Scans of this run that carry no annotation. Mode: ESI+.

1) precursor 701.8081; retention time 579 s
-----
(157.1216, 14)
(175.1273, 19)
(245.8399, 16)
(467.8092, 15)
(543.9503, 15)
(660.1996, 15)
(665.4559, 16)
(699.4442, 16)
(699.5574, 20)
(701.8099, 100)
-----

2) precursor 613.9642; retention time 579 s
-----
(196.9439, 43)
(283.2638, 100)
(317.1349, 41)
(529.3167, 49)
(558.0369, 54)
(569.3438, 53)
(603.9058, 43)
(611.2980, 47)
(611.9517, 47)
(613.9553, 55)
-----

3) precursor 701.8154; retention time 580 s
-----
(87.0390, 11)
(99.0805, 14)
(137.1082, 13)
(195.1471, 18)
(375.2562, 11)
(475.3024, 11)
(699.4451, 17)
(699.5670, 19)
(699.8226, 15)
(701.8122, 100)
-----

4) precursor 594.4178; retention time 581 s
-----
(248.9945, 9)
(284.2557, 14)
(310.3133, 13)
(469.2375, 12)
(482.3842, 10)
(485.3150, 10)
(584.4392, 10)
(591.3679, 9)
(592.4083, 15)
(594.4228, 100)
-----

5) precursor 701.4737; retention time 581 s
-----
(117.0925, 12)
(281.8557, 10)
(295.2025, 11)
(313.2187, 10)
(351.7435, 10)
(491.3181, 20)
(611.9465, 12)
(696.9741, 12)
(699.5533, 14)
(701.4759, 100)
-----

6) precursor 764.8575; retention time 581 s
-----
(81.0342, 24)
(103.0698, 32)
(209.0807, 26)
(239.1526, 22)
(445.2884, 21)
(472.6624, 25)
(570.7129, 33)
(716.4807, 24)
(761.4628, 29)
(764.8467, 100)
-----

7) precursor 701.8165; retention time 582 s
-----
(207.1619, 7)
(215.1499, 8)
(304.1986, 7)
(402.2554, 10)
(481.3027, 7)
(525.6956, 7)
(689.4561, 7)
(699.4660, 13)
(699.5408, 7)
(701.8123, 100)
-----

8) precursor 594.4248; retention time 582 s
-----
(177.1691, 8)
(237.1279, 10)
(239.0850, 8)
(274.1884, 8)
(315.1885, 7)
(333.1899, 7)
(357.1530, 7)
(523.1865, 7)
(591.4558, 17)
(594.4246, 100)
-----

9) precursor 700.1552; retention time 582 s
-----
(101.0923, 59)
(163.0713, 100)
(206.1334, 59)
(261.1863, 53)
(305.1931, 57)
(373.9927, 59)
(378.2621, 74)
(562.0705, 57)
(697.4376, 79)
(698.0006, 90)
-----

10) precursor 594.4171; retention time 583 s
-----
(150.0923, 6)
(229.1363, 7)
(245.9101, 6)
(284.2697, 9)
(465.2694, 6)
(487.7530, 6)
(591.2769, 7)
(591.4006, 12)
(591.9341, 6)
(594.4238, 100)
-----

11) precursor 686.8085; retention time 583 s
-----
(99.0765, 11)
(175.1348, 12)
(251.0728, 10)
(266.1859, 9)
(350.2167, 15)
(389.2531, 15)
(403.2490, 10)
(623.4431, 9)
(661.5029, 10)
(686.8004, 100)
-----

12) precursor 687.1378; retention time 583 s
-----
(99.0837, 13)
(185.1222, 10)
(234.8288, 11)
(253.8465, 10)
(273.1901, 12)
(278.9290, 12)
(409.2811, 11)
(515.2322, 12)
(685.4367, 25)
(687.1367, 100)
-----

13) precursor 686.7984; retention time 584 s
-----
(108.0837, 15)
(175.1373, 13)
(197.0731, 12)
(215.1582, 9)
(273.1950, 11)
(318.0887, 10)
(433.2784, 12)
(563.3620, 10)
(684.7126, 13)
(686.8014, 100)
-----

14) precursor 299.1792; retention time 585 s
-----
(80.9407, 61)
(195.1208, 55)
(237.1141, 55)
(253.2037, 55)
(254.1810, 100)
(271.1061, 52)
(279.2278, 90)
(297.1241, 52)
-----

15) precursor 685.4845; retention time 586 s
-----
(191.0685, 43)
(273.2034, 52)
(301.1930, 47)
(311.1258, 49)
(375.8229, 43)
(403.2427, 69)
(682.4669, 100)
(683.4435, 63)
(683.5157, 58)
(683.5485, 50)
-----

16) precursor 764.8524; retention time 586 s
-----
(117.0866, 23)
(177.1188, 19)
(447.2909, 16)
(487.3181, 15)
(582.3961, 14)
(679.4471, 14)
(710.5392, 13)
(720.7770, 14)
(763.1925, 19)
(764.8456, 100)
-----

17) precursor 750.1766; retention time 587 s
-----
(175.1172, 10)
(322.2047, 11)
(333.7058, 12)
(455.3213, 10)
(460.8014, 11)
(487.3198, 10)
(623.4060, 11)
(746.8394, 20)
(747.0308, 22)
(750.1756, 100)
-----

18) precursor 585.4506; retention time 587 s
-----
(84.0420, 6)
(165.0255, 6)
(221.0749, 6)
(275.0353, 7)
(313.0186, 7)
(334.1431, 6)
(543.4764, 9)
(558.0286, 12)
(582.4692, 6)
(585.4517, 100)
-----

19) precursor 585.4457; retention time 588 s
-----
(123.0813, 6)
(170.9567, 3)
(190.9058, 6)
(214.9873, 3)
(217.1224, 3)
(307.9978, 3)
(558.0171, 12)
(583.2590, 3)
(583.3115, 4)
(585.4498, 100)
-----

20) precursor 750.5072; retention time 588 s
-----
(292.8746, 10)
(574.9266, 10)
(660.4130, 11)
(686.4286, 11)
(746.5530, 12)
(747.0430, 12)
(747.1220, 10)
(747.5130, 13)
(748.5198, 17)
(750.5098, 100)
-----

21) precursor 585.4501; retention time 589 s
-----
(115.0713, 2)
(163.0660, 3)
(193.0753, 2)
(209.0766, 5)
(249.1415, 2)
(369.1627, 3)
(529.3850, 3)
(558.0252, 5)
(583.2983, 3)
(585.4489, 100)
-----

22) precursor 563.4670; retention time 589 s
-----
(80.9451, 12)
(125.0021, 13)
(191.1081, 11)
(209.1166, 100)
(237.1120, 76)
(238.1161, 12)
(293.1775, 48)
(507.4070, 42)
(561.4061, 22)
(563.4717, 50)
-----

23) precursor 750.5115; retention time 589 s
-----
(101.0955, 14)
(186.1215, 10)
(401.2467, 12)
(533.3414, 12)
(585.4506, 22)
(586.4546, 10)
(747.0327, 10)
(747.5333, 13)
(748.0278, 11)
(750.5132, 100)
-----

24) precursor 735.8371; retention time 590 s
-----
(99.0808, 27)
(166.1291, 17)
(173.0770, 25)
(315.8669, 19)
(371.2375, 17)
(619.4007, 16)
(732.8352, 19)
(732.9890, 21)
(733.5055, 36)
(735.8362, 100)
-----

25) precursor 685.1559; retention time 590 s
-----
(117.0895, 60)
(192.1485, 51)
(273.7010, 71)
(380.7530, 51)
(389.2491, 59)
(424.2751, 54)
(467.3128, 56)
(679.4850, 62)
(681.9677, 100)
(682.4863, 52)
-----

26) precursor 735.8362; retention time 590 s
-----
(325.2279, 8)
(389.2473, 8)
(686.8087, 11)
(732.0261, 7)
(733.2115, 15)
(733.4709, 10)
(733.5106, 12)
(733.7272, 11)
(734.0011, 12)
(735.8323, 100)
-----

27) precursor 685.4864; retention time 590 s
-----
(117.0947, 75)
(247.8257, 70)
(297.1870, 73)
(380.2723, 71)
(630.5612, 86)
(682.0035, 100)
(682.4667, 70)
(682.9866, 87)
(683.4039, 86)
(683.4863, 77)
-----

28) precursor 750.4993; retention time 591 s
-----
(175.1335, 53)
(202.0517, 64)
(512.3855, 53)
(617.4576, 64)
(664.9532, 66)
(712.5102, 54)
(720.5961, 76)
(747.0183, 58)
(747.1235, 53)
(748.8541, 100)
-----

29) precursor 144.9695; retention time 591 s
-----
(121.9655, 100)
(123.9651, 4)
(131.9608, 46)
-----

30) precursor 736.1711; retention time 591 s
-----
(206.1422, 9)
(235.1344, 9)
(301.1957, 10)
(695.9968, 9)
(732.8193, 9)
(733.5246, 14)
(733.8567, 13)
(734.1795, 10)
(734.5200, 29)
(736.1678, 100)
-----

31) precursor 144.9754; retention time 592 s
-----
(121.9651, 100)
(123.9636, 6)
(131.9616, 61)
-----

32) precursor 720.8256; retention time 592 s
-----
(87.0420, 12)
(233.1804, 11)
(553.1210, 9)
(641.9414, 8)
(717.4839, 20)
(717.7224, 13)
(717.9894, 11)
(718.4883, 20)
(719.0158, 12)
(720.8249, 100)
-----

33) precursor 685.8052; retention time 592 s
-----
(228.8184, 74)
(253.1139, 100)
(285.1536, 69)
(331.2312, 80)
(525.3436, 73)
(621.3920, 88)
(622.4247, 74)
(682.1371, 74)
(682.8484, 74)
(685.8154, 80)
-----

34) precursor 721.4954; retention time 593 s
-----
(87.0349, 11)
(117.0903, 22)
(630.3907, 11)
(661.5436, 12)
(718.2148, 11)
(718.4926, 12)
(719.1782, 13)
(719.4992, 27)
(719.5763, 17)
(721.4976, 100)
-----

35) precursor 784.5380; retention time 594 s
-----
(220.0514, 24)
(339.8964, 11)
(356.2422, 11)
(395.2008, 15)
(504.6768, 12)
(766.0170, 12)
(781.0812, 12)
(781.4887, 15)
(782.5513, 25)
(784.5412, 100)
-----

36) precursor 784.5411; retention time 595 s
-----
(113.0566, 11)
(186.1248, 15)
(217.1040, 13)
(325.8770, 10)
(446.2865, 9)
(495.3458, 9)
(690.6140, 9)
(744.4799, 9)
(782.0779, 10)
(784.5328, 100)
-----

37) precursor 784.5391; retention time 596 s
-----
(139.1400, 10)
(183.1020, 10)
(309.0768, 11)
(503.3246, 10)
(656.5816, 11)
(721.5920, 12)
(724.8539, 13)
(768.8469, 11)
(782.8764, 19)
(784.5444, 100)
-----

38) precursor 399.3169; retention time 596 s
-----
(194.9795, 73)
(229.9125, 81)
(237.1168, 97)
(237.1470, 87)
(261.1074, 100)
(283.1561, 73)
(317.9774, 70)
(347.9889, 95)
(368.0010, 70)
(397.2879, 97)
-----

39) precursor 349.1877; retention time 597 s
-----
(112.9608, 7)
(123.0417, 5)
(184.1235, 5)
(224.9665, 6)
(240.8849, 6)
(309.1434, 6)
(333.1497, 6)
(347.1582, 6)
(347.1984, 8)
(349.1867, 100)
-----

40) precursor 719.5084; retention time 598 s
-----
(137.1079, 62)
(283.2855, 61)
(301.8468, 71)
(431.2767, 66)
(564.3881, 61)
(702.4955, 71)
(716.8228, 80)
(717.3872, 61)
(717.7292, 100)
(717.9821, 75)
-----

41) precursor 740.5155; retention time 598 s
-----
(276.0547, 10)
(291.2484, 11)
(736.4988, 32)
(736.8280, 16)
(737.5130, 29)
(738.0369, 18)
(738.0859, 10)
(738.1716, 11)
(738.5228, 21)
(740.5153, 100)
-----

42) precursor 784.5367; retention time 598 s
-----
(117.0891, 12)
(190.9180, 11)
(240.1607, 14)
(441.3035, 14)
(680.4609, 12)
(727.5331, 15)
(770.1694, 12)
(777.1805, 12)
(782.5485, 26)
(784.5456, 100)
-----

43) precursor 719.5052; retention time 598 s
-----
(117.0864, 65)
(123.0434, 64)
(176.0841, 54)
(281.9387, 59)
(380.2408, 58)
(402.2979, 52)
(439.7844, 55)
(489.3247, 55)
(716.5201, 100)
(719.5138, 88)
-----

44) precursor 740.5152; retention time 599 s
-----
(173.0703, 10)
(215.1505, 9)
(633.6546, 9)
(720.8251, 22)
(736.5082, 11)
(736.8405, 16)
(737.3811, 13)
(738.1810, 9)
(738.8316, 17)
(740.5172, 100)
-----

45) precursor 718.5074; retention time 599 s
-----
(115.0762, 100)
(175.1347, 84)
(193.0170, 69)
(254.9828, 88)
(273.2190, 65)
(361.1295, 67)
(659.4008, 73)
(663.4562, 96)
(714.9385, 78)
(715.4840, 84)
-----

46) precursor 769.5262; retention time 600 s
-----
(252.7488, 21)
(413.5022, 20)
(442.9594, 20)
(468.3326, 21)
(507.3268, 20)
(549.2781, 26)
(621.4255, 20)
(708.3978, 20)
(767.9141, 36)
(769.5308, 100)
-----

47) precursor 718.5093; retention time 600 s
-----
(175.1305, 34)
(182.8974, 19)
(350.2213, 18)
(438.2938, 18)
(439.2004, 18)
(715.6289, 23)
(716.0316, 39)
(716.1559, 40)
(716.5173, 39)
(718.5070, 100)
-----

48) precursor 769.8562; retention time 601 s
-----
(110.0699, 11)
(293.1671, 11)
(393.2571, 12)
(413.1264, 12)
(511.3414, 12)
(550.9200, 11)
(605.9323, 11)
(766.2851, 11)
(767.5221, 23)
(769.8613, 100)
-----

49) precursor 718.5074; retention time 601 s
-----
(244.1557, 18)
(281.8426, 18)
(398.2668, 16)
(496.2824, 21)
(551.7122, 16)
(554.8880, 17)
(663.4420, 28)
(716.0229, 19)
(716.5160, 28)
(718.5062, 100)
-----

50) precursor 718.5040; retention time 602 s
-----
(244.1962, 11)
(380.2469, 18)
(495.2566, 15)
(551.3226, 14)
(607.3610, 12)
(715.4436, 11)
(715.4837, 13)
(716.0195, 14)
(716.5310, 19)
(718.4980, 100)
-----

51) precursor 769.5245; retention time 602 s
-----
(230.1471, 23)
(271.1058, 21)
(272.1151, 19)
(663.4449, 19)
(695.3921, 19)
(766.0270, 21)
(766.4940, 25)
(766.5704, 21)
(767.8511, 28)
(769.5204, 100)
-----

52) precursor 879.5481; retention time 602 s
-----
(217.1048, 100)
(218.1076, 13)
(232.1588, 4)
(770.5440, 4)
(822.2291, 5)
(822.5731, 8)
(876.2681, 6)
(877.5854, 5)
(877.9129, 8)
(877.9676, 5)
-----

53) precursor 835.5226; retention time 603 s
-----
(173.0796, 100)
(328.0800, 5)
(363.9101, 6)
(380.7710, 5)
(775.9097, 8)
(831.5397, 11)
(832.8941, 21)
(833.2285, 10)
(833.5775, 16)
(833.8840, 8)
-----

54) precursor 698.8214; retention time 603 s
-----
(117.0889, 9)
(447.2970, 10)
(496.8354, 12)
(603.4121, 11)
(621.3959, 11)
(668.4291, 10)
(695.3776, 15)
(695.7191, 11)
(696.4918, 100)
(696.9871, 50)
-----

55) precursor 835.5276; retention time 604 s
-----
(173.0792, 100)
(174.0805, 8)
(187.1166, 5)
(474.2926, 4)
(784.5012, 7)
(831.0255, 4)
(831.5582, 6)
(832.9023, 18)
(833.1042, 5)
(833.5641, 20)
-----

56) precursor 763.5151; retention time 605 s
-----
(101.0704, 100)
(102.0765, 8)
(117.0931, 6)
(261.1294, 6)
(519.3101, 5)
(642.4429, 5)
(706.1404, 6)
(706.4796, 15)
(706.8028, 5)
(761.5525, 8)
-----

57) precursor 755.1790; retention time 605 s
-----
(159.1362, 8)
(260.8538, 9)
(265.1948, 19)
(343.0758, 8)
(380.2385, 8)
(481.2998, 8)
(731.1374, 10)
(751.5196, 11)
(753.5401, 21)
(755.1779, 100)
-----

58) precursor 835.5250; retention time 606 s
-----
(173.0801, 100)
(174.0826, 12)
(175.0818, 6)
(176.1158, 5)
(740.5137, 7)
(831.6124, 6)
(832.8947, 12)
(833.2170, 6)
(833.5681, 10)
(833.8987, 6)
-----

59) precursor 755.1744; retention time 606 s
-----
(115.0792, 33)
(117.0823, 34)
(257.8279, 38)
(272.1870, 44)
(422.2806, 37)
(484.3728, 38)
(570.3780, 35)
(656.4518, 35)
(723.3023, 33)
(753.5115, 100)
-----

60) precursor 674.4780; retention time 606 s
-----
(176.9852, 7)
(311.2963, 10)
(507.9444, 7)
(518.3207, 8)
(540.3375, 8)
(620.7083, 8)
(653.8017, 9)
(671.3157, 9)
(672.4730, 11)
(674.4747, 100)
-----
